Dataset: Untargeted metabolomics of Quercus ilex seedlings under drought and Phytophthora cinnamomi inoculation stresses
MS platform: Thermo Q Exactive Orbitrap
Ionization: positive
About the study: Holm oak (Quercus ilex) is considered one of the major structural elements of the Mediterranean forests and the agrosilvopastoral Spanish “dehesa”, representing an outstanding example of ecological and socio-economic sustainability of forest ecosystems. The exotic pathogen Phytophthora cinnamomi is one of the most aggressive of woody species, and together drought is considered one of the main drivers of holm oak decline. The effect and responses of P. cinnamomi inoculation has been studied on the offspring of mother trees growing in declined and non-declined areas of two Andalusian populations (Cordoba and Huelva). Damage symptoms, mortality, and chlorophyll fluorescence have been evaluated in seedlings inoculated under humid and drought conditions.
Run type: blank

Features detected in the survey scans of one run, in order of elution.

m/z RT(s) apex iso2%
425.2140 671 1.9e5 -
83.0101 671 3.4e5 -
127.0343 671 2.7e5 -
200.9734 671 2.2e5 -
116.9900 672 1.2e6 -
353.3022 672 5.1e5 -
133.0396 672 4.7e5 -
397.3282 672 4.2e5 -
101.0993 672 3.1e5 -
220.9667 672 2.2e5 -
498.8496 672 2.9e5 -
271.1512 672 2.9e5 -
427.2813 672 2.7e5 -
306.8943 672 2.5e5 -
136.9308 672 2.3e5 -
657.5656 672 4.3e5 -
124.0755 672 2.3e5 -
150.9687 672 2.2e5 -
150.0081 672 2.1e5 -
116.9818 673 1.3e6 -
201.1000 673 6.1e5 -
537.3753 673 3.6e5 -
207.0989 673 2.7e5 -
304.9322 673 2.6e5 -
269.1720 673 2.3e5 -
159.0625 673 2.2e5 -
321.2396 673 2.2e5 -
210.0065 673 2.1e5 -
116.9817 673 1.2e6 -
305.3027 673 2.6e5 -
139.0633 673 2.7e5 -
219.1739 673 2.6e5 -
130.0554 673 2.6e5 -
470.8891 673 2.2e5 -
149.0070 673 1.3e6 -
244.9007 674 3.0e5 -
218.9939 674 2.8e5 -
452.8436 674 2.8e5 -
138.0664 674 2.6e5 -
770.8504 674 2.2e5 -
411.3438 674 8.0e5 -
569.4324 674 2.6e5 -
241.0676 674 2.5e5 -
324.3255 674 7.1e5 -
346.3077 674 6.1e5 -
89.9608 674 3.0e5 -
298.9532 674 2.4e5 -
492.8328 674 2.2e5 -
578.6588 675 8.7e5 -
328.1588 675 2.7e5 -
109.0622 675 2.4e5 -
228.9555 675 2.3e5 -
285.1305 675 2.0e5 -
301.1230 675 2.6e5 -
167.0676 675 2.6e5 -
98.9611 675 2.2e5 -
331.2085 675 3.7e5 -
217.0318 675 2.5e5 -
295.1876 676 3.2e5 -
479.2609 676 2.1e5 -
205.0680 676 2.0e5 -
832.8201 676 2.9e5 -
83.0853 676 2.6e5 -
117.0908 676 2.6e5 -
241.0678 676 2.5e5 -
437.2867 676 4.5e5 -
333.2396 676 3.1e5 -
758.8158 676 2.8e5 -
133.0396 677 3.6e5 -
127.0343 677 3.0e5 -
249.1842 677 2.4e5 -
266.9268 677 2.3e5 -
162.0299 677 2.9e5 -
367.2812 677 2.7e5 -
236.1673 677 2.5e5 -
405.2589 677 2.5e5 -
164.0011 677 2.3e5 -
165.9872 678 2.3e5 -
312.3256 678 8.0e5 -
272.1853 678 2.4e5 -
334.3074 678 1.0e6 -
153.0520 678 2.3e5 -
324.2163 679 6.4e5 -
130.9647 679 3.5e5 -
355.2515 679 1.8e6 -
369.2306 679 1.0e6 -
323.2251 679 7.4e5 -
201.0998 679 7.1e5 -
391.2125 679 4.9e5 -
423.3227 679 4.6e5 -
489.2636 679 3.6e5 -
140.9615 679 3.1e5 -
116.9817 679 1.3e6 -
83.0102 679 3.5e5 -
171.0260 679 2.3e5 -
149.0057 679 1.3e6 -
509.2842 679 3.5e5 -
231.0473 679 3.3e5 -
106.9993 679 2.8e5 -
281.1357 679 2.6e5 -
469.3855 680 5.8e5 -
213.0730 680 3.4e5 -
325.2346 680 2.3e5 -
478.3883 680 1.2e6 -
454.4247 680 1.1e6 -
719.4481 680 4.0e5 -
503.2669 680 3.8e5 -
859.6041 680 3.7e5 -
464.3728 680 3.6e5 -
116.9717 680 2.7e5 -
116.9814 680 1.2e6 -
476.4065 680 7.7e5 -
87.0774 680 5.6e5 -
104.1067 680 3.3e5 -
262.9157 680 3.1e5 -
101.0924 680 2.2e5 -
153.9482 680 2.1e5 -
101.0993 681 2.7e5 -
361.2341 681 2.6e5 -
389.2503 681 2.4e5 -
338.3412 681 1.5e6 -
124.9721 681 3.2e5 -
333.2395 681 2.7e5 -
298.9531 681 2.7e5 -
245.0781 682 2.4e5 -
89.9607 682 2.9e5 -
167.0676 682 2.4e5 -
214.2525 682 2.1e5 -
149.0064 682 1.3e6 -
493.3490 682 4.6e5 -
284.8886 682 2.7e5 -
165.9873 682 2.4e5 -
281.0541 683 2.6e5 -
492.4037 683 3.4e5 -
271.1511 683 2.9e5 -
186.1178 683 2.7e5 -
212.1002 683 2.3e5 -
383.2034 683 3.1e5 -
155.0007 683 3.0e5 -
832.8198 683 2.4e5 -
191.0312 684 2.2e5 -
409.3284 684 4.0e5 -
129.0030 684 3.1e5 -
201.1006 684 6.4e5 -
130.9649 684 5.6e5 -
433.3304 684 4.2e5 -
189.0431 684 3.5e5 -
243.1061 684 3.4e5 -
397.2918 684 3.3e5 -
471.2863 684 2.8e5 -
281.2083 684 2.4e5 -
216.9791 684 2.4e5 -
149.0052 685 1.2e6 -
152.0457 685 2.7e5 -
429.3177 685 2.7e5 -
150.1275 685 2.2e5 -
165.0883 685 3.0e5 -
116.9901 685 1.2e6 -
116.9717 685 3.0e5 -
520.8314 685 2.4e5 -
192.1592 686 2.7e5 -
230.2474 686 2.4e5 -
346.8586 686 2.2e5 -
186.0450 686 3.0e5 -
106.9993 686 2.8e5 -
339.2771 686 2.8e5 -
167.0676 686 2.5e5 -
266.9269 686 2.5e5 -
90.0911 686 2.2e5 -
223.1664 686 2.9e5 -
236.1673 686 2.6e5 -
191.0312 686 2.5e5 -
548.8369 686 2.3e5 -
238.9068 687 2.8e5 -
346.9569 687 2.8e5 -
523.5998 687 2.7e5 -
156.0264 687 3.3e5 -
281.1721 687 3.8e5 -
130.9648 688 3.9e5 -
136.0040 688 3.3e5 -
175.0253 688 2.5e5 -
124.9373 688 2.5e5 -
149.0057 688 1.3e6 -
572.8539 688 3.0e5 -
156.0708 688 2.9e5 -
249.1841 688 2.9e5 -
281.2084 688 2.5e5 -
186.1178 688 2.4e5 -
387.0563 688 3.2e5 -
207.0988 688 3.2e5 -
172.0940 688 2.9e5 -
114.0398 688 2.0e5 -
149.0168 689 1.2e6 -
348.3231 689 6.7e5 -
155.0008 689 2.8e5 -
379.2812 689 2.7e5 -
188.0607 689 1.0e6 -
233.1468 689 2.8e5 -
217.0318 689 2.8e5 -
98.9611 689 2.6e5 -
